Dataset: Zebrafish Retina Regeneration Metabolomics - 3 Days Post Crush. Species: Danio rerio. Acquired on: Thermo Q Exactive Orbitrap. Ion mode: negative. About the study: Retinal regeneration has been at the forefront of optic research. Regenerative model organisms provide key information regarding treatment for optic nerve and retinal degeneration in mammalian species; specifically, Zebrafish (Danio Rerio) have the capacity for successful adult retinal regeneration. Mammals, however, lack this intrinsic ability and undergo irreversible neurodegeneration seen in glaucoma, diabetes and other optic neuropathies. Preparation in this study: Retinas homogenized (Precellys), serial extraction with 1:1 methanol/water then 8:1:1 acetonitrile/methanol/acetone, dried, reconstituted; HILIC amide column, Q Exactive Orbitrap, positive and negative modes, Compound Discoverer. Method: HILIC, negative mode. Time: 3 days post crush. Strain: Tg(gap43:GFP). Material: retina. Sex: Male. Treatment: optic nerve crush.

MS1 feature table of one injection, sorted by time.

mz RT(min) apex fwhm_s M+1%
356.942 5.42 7.0e5 4 -
132.946 5.42 6.7e5 5 -
128.959 5.42 6.5e5 4 -
534.884 5.42 6.2e5 4 -
842.832 5.42 5.7e5 4 -
143.970 5.42 5.1e5 4 -
454.919 5.42 4.7e5 4 -
844.830 5.42 4.5e5 4 -
552.896 5.42 3.5e5 4 -
940.810 5.42 3.3e5 4 -
632.862 5.42 3.0e5 4 -
536.882 5.42 2.7e5 4 -
171.006 5.42 2.3e5 5 -
134.943 5.42 2.1e5 6 -
332.954 5.42 1.7e5 6 -
258.965 5.42 1.7e5 4 -
730.840 5.42 1.7e5 4 -
213.017 5.42 1.7e5 6 -
942.808 5.42 1.7e5 4 -
113.000 5.42 1.4e5 4 -
159.964 5.42 1.3e5 5 -
162.019 5.42 1.1e5 48 -
529.905 5.42 1.0e5 4 -
75.008 5.44 8.6e5 5 -
333.951 5.44 1.8e5 6 -
246.021 5.44 1.7e5 5 -
201.017 5.44 1.2e5 4 -
336.972 5.45 2.2e6 3 7
181.071 5.45 1.2e6 5 -
434.949 5.45 1.0e6 3 -
176.092 5.45 7.8e5 4 -
167.065 5.45 7.1e5 3 -
532.926 5.45 4.5e5 3 -
343.075 5.45 4.2e5 4 -
322.956 5.45 1.7e5 4 -
366.982 5.45 1.6e5 6 -
224.978 5.45 1.2e5 5 -
121.029 5.47 1.9e6 16 -
179.056 5.47 1.5e6 5 -
127.000 5.47 1.5e6 4 -
299.099 5.47 1.2e6 3 -
271.104 5.47 9.9e5 4 -
101.023 5.47 9.2e5 30 -
209.067 5.47 8.5e5 4 -
114.934 5.47 1.1e5 7 -
274.105 5.49 1.6e6 5 -
191.019 5.49 1.4e6 3 -
281.052 5.49 1.1e6 4 -
145.050 5.49 1.0e6 4 -
173.009 5.49 6.3e5 8 -
142.998 5.49 4.5e5 6 -
243.968 5.49 3.8e5 4 -
263.041 5.49 3.0e5 6 -
411.993 5.49 2.2e5 4 -
233.030 5.49 1.9e5 3 -
165.996 5.49 1.8e5 59 -
223.980 5.49 1.7e5 6 -
216.013 5.49 1.0e5 21 -
334.082 5.51 1.6e6 5 11
187.097 5.51 6.2e5 4 -
287.995 5.51 6.0e5 6 15
159.939 5.51 5.8e5 6 -
87.008 5.51 5.3e5 9 -
537.008 5.51 5.0e5 5 -
188.949 5.51 2.2e5 5 -
177.957 5.51 2.0e5 6 -
178.037 5.51 1.3e5 5 -
127.039 5.51 1.2e5 10 -
87.721 5.51 1.0e5 9 -
223.933 5.52 2.3e6 5 -
624.068 5.52 1.7e6 5 -
250.022 5.52 1.4e6 4 -
133.013 5.52 1.2e6 3 -
171.066 5.52 1.2e6 4 -
749.083 5.52 1.2e6 5 -
374.037 5.52 1.1e6 4 -
309.088 5.52 1.1e6 6 -
874.098 5.52 1.0e6 4 -
319.047 5.52 8.3e5 5 -
196.028 5.52 8.0e5 4 -
278.982 5.52 7.4e5 5 -
306.087 5.52 6.4e5 5 -
205.922 5.52 6.4e5 4 -
221.053 5.52 6.1e5 6 -
194.906 5.52 5.9e5 5 -
134.894 5.52 5.9e5 4 -
250.019 5.52 4.7e5 4 -
217.083 5.52 4.7e5 5 -
101.060 5.52 4.3e5 13 -
165.019 5.52 3.8e5 4 -
248.072 5.52 3.7e5 5 -
224.933 5.52 3.7e5 5 -
283.999 5.52 3.2e5 5 -
117.928 5.52 3.1e5 6 -
342.098 5.52 3.0e5 4 -
626.063 5.52 2.8e5 4 -
106.980 5.52 2.7e5 4 -
156.944 5.52 2.4e5 6 -
145.013 5.52 2.3e5 6 -
298.024 5.52 2.2e5 5 -
